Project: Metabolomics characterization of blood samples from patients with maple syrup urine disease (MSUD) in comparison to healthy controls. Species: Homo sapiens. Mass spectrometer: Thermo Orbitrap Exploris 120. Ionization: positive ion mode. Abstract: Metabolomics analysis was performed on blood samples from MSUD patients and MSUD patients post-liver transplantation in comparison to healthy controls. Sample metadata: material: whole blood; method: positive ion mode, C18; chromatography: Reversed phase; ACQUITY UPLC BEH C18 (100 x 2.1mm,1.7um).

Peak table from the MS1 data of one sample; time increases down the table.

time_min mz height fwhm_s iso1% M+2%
3.30 73.5323 1.1e7 6 - -
3.30 95.0442 6.7e6 24 - -
3.30 138.0490 1.2e6 36 - -
3.30 84.9601 1.0e6 120 - -
3.30 458.2545 8.0e5 5 59 -
3.30 132.1018 1.2e7 38 - -
3.30 277.6182 8.6e5 3 - -
3.31 532.2601 3.6e6 3 24 -
3.32 503.9620 1.3e6 4 89 -
3.32 289.1614 8.5e5 7 - -
3.33 73.5323 1.2e7 3 - -
3.33 605.3081 8.9e5 3 63 -
3.33 114.0735 9.9e6 7 6 -
3.34 102.1280 1.2e7 40 - -
3.34 433.2465 1.1e6 3 - -
3.35 360.2119 1.4e6 3 - -
3.35 320.1596 8.3e5 5 - -
3.36 73.5323 1.0e7 2 - -
3.36 745.3748 8.1e5 4 68 -
3.36 180.1015 7.8e5 4 - -
3.37 130.0167 4.2e6 18 - -
3.37 84.0669 1.8e6 4 - -
3.37 84.0782 1.7e6 10 - -
3.37 95.0442 5.6e6 4 - -
3.37 373.2127 2.0e6 3 27 -
3.37 432.2792 1.6e6 3 21 -
3.37 256.4674 1.3e6 3 41 -
3.38 384.1972 1.4e6 3 53 -
3.40 245.1855 1.6e6 4 - -
3.40 190.0894 1.6e6 5 - -
3.41 100.0246 9.5e6 16 - -
3.41 82.0142 8.3e6 9 - -
3.41 86.0968 4.0e6 14 - -
3.41 130.0167 3.6e6 4 - -
3.41 83.5395 8.4e5 14 - -
3.41 81.0703 2.7e6 4 - -
3.42 261.1439 1.4e6 4 - -
3.43 88.1125 4.8e6 15 - -
3.43 84.0667 1.9e6 3 - -
3.43 74.0327 1.9e6 8 - -
3.44 194.0809 1.2e7 4 12 -
3.44 88.0761 6.0e6 9 - -
3.44 89.0713 1.2e6 135 - -
3.44 462.9383 8.7e5 4 65 -
3.44 84.0951 2.1e6 3 - -
3.45 114.0735 9.6e6 4 - -
3.45 262.0555 1.8e6 4 - -
3.45 216.0627 1.2e6 4 - -
3.46 73.5323 1.3e7 9 - -
3.47 102.0916 1.0e7 9 - -
3.47 83.5363 7.5e6 11 - -
3.47 396.1757 1.7e6 3 - -
3.47 378.1656 1.1e6 3 - -
3.48 100.0246 8.9e6 2 - -
3.48 103.1120 7.9e6 17 - -
3.48 95.0493 9.4e5 4 - -
3.49 82.0142 7.6e6 3 - -
3.51 73.5323 1.2e7 3 - -
3.51 202.0859 1.0e6 3 - -
3.51 346.1963 3.9e6 3 14 -
3.51 219.1123 1.3e6 4 - -
3.51 187.1074 1.3e6 3 - -
3.52 88.0761 6.5e6 15 - -
3.53 385.3163 8.6e6 6 20 -
3.53 322.2481 7.9e6 5 18 -
3.53 398.2046 3.1e6 7 - -
3.53 378.2143 2.5e6 6 26 -
3.53 202.1314 2.2e6 5 32 -
3.53 146.0296 2.0e6 151 - -
3.53 357.2849 1.2e6 6 - -
3.54 476.3054 1.7e6 3 32 -
3.54 408.2332 1.3e6 6 38 -
3.54 209.1645 1.2e6 7 - -
3.54 400.2015 9.1e5 8 - -
3.54 450.2475 8.5e5 7 - -
3.55 114.0735 9.2e6 7 - -
3.55 100.0246 9.9e6 2 - -
3.55 425.2234 1.6e6 6 - -
3.56 132.1018 1.0e7 15 - -
3.56 95.0442 6.6e6 10 - -
3.56 540.5263 1.5e6 2 67 -
3.56 399.2065 9.0e5 7 - -
3.57 82.0142 8.4e6 9 - -
3.57 74.0328 2.1e6 10 - -
3.58 322.1754 9.3e5 2 - -
3.59 214.0625 3.8e6 3 11 35
3.59 102.0916 1.1e7 8 - -
3.59 114.0735 9.4e6 5 - -
3.60 103.1120 8.1e6 5 - -
3.60 105.0035 4.0e6 206 - -
3.60 245.1855 1.3e6 4 - -
3.61 74.0328 2.0e6 4 - -
3.62 86.0968 3.5e6 22 - -
3.62 335.1050 1.3e7 4 15 -
3.62 88.1125 5.1e6 11 - -
3.62 104.0625 9.5e5 6 - -
3.63 70.0131 9.2e5 18 - -
3.63 172.0699 8.8e5 23 - -
3.64 100.0246 1.0e7 4 - -
3.65 639.8550 1.4e6 3 60 -
3.66 100.0246 1.0e7 4 - -
3.66 83.5363 8.9e6 15 - -
3.66 83.0860 5.5e6 16 6 -
3.66 84.0671 2.0e6 7 - -
3.67 123.0553 3.1e6 26 - -
3.67 84.0784 2.1e6 14 - -
3.67 84.0118 1.4e6 57 - -
3.68 85.1016 2.1e6 84 - -
3.68 243.1336 1.3e6 4 - -
3.68 94.0654 1.1e6 5 - -
3.69 102.0916 9.0e6 1 - -
3.69 91.0577 3.1e6 48 - -
3.69 520.3314 1.7e6 3 28 -
3.69 153.0394 8.4e5 27 - -
3.69 114.0735 9.4e6 5 - -
3.71 506.5820 1.5e6 3 69 -
3.71 438.1978 8.7e5 5 48 -
3.72 103.1120 7.6e6 2 - -
3.74 437.8631 1.1e6 6 - -
3.75 464.2508 1.1e6 3 53 -
3.75 97.9916 8.5e5 80 - -
3.76 100.0246 1.1e7 5 - -
3.76 83.5363 9.6e6 4 - -
3.76 783.3765 2.1e6 6 - -
3.76 788.8669 8.4e5 2 - -
3.76 82.0142 8.4e6 3 - -
3.76 777.6333 7.4e6 6 - -
3.76 778.3853 6.4e6 6 - -
3.76 74.0327 2.3e6 9 - -
3.76 626.9019 1.3e6 4 - -
3.76 1037.1774 1.3e6 6 - -
3.77 114.0735 9.5e6 11 - -
3.77 88.1125 5.2e6 8 - -
3.77 783.6271 2.4e6 5 - -
3.77 1036.8436 1.5e6 7 33 -
3.78 103.1120 8.5e6 4 - -
3.78 783.8766 1.6e6 5 - -
3.78 467.3216 1.5e6 3 - -
3.78 530.2607 1.3e6 4 63 -
3.78 540.7770 1.1e6 21 - -
3.78 627.3023 8.3e5 6 - -
3.79 778.1346 1.1e7 6 - -
3.79 783.1257 1.4e6 6 - -
3.79 753.3275 9.8e5 3 76 -
3.79 281.0949 9.3e5 4 - -
3.80 777.8839 1.2e7 7 10 -
3.80 778.6362 2.9e6 6 - -
3.80 784.1273 1.3e6 5 - -
3.80 626.7007 1.0e6 4 - -
3.80 1037.5111 8.9e5 6 - -
3.80 627.1014 1.2e6 5 - -
3.80 625.6352 9.3e5 1 - -
3.82 564.3578 1.8e6 2 29 -
3.82 1036.5095 1.2e6 7 - -
3.83 82.0142 8.7e6 7 - -
3.84 102.0916 1.2e7 13 - -
3.87 88.0761 6.0e6 9 - -
3.87 74.0329 2.2e6 8 - -
3.88 95.0442 8.2e6 16 - -
3.88 103.1120 8.1e6 4 - -
3.89 132.1018 1.0e7 21 - -
3.89 494.9212 1.2e6 15 135 -
3.90 758.7710 1.7e6 10 - -
3.90 104.0625 1.1e6 7 - -
3.91 100.0246 1.0e7 8 - -
3.91 759.3700 1.3e6 10 - -
3.91 948.2127 1.1e6 5 104 -
3.91 742.1299 1.8e6 8 - -
3.91 742.3800 1.5e6 5 - -
3.92 594.1054 3.7e6 17 - -
3.92 594.5058 1.6e6 3 - -
3.92 948.4619 1.5e6 9 - -
3.92 695.0383 1.1e6 3 - -
3.93 102.0916 1.0e7 6 - -
3.94 758.9711 2.0e6 7 - -
3.94 608.3838 9.8e5 3 - -
3.95 100.0246 1.1e7 7 - -
3.95 82.0142 9.3e6 4 - -
3.95 114.0735 9.0e6 3 - -
3.95 84.0668 2.2e6 3 - -
3.95 759.1714 1.5e6 9 - -
3.95 198.1274 1.4e6 5 - -
3.95 104.0609 1.2e6 19 - -
3.96 637.5636 8.5e5 4 - -
3.97 88.0761 6.3e6 5 - -
3.97 84.0949 2.0e6 4 - -
3.97 303.1770 1.4e6 8 - -
3.98 83.0860 5.2e6 20 - -
3.98 81.0703 3.3e6 41 - -
3.98 86.0968 3.2e6 30 - -
3.98 281.1952 1.6e6 11 - -
3.99 172.1329 1.8e6 15 - -
3.99 94.0654 9.9e5 7 - -
4.00 84.0958 2.1e6 7 - -
4.01 260.1850 8.1e6 3 16 -
4.02 130.0167 4.6e6 47 - -
4.02 195.1013 2.3e6 237 - -
4.02 150.0265 1.4e6 170 - -
4.03 95.0492 7.9e5 5 - -
4.04 102.0916 1.1e7 5 - -
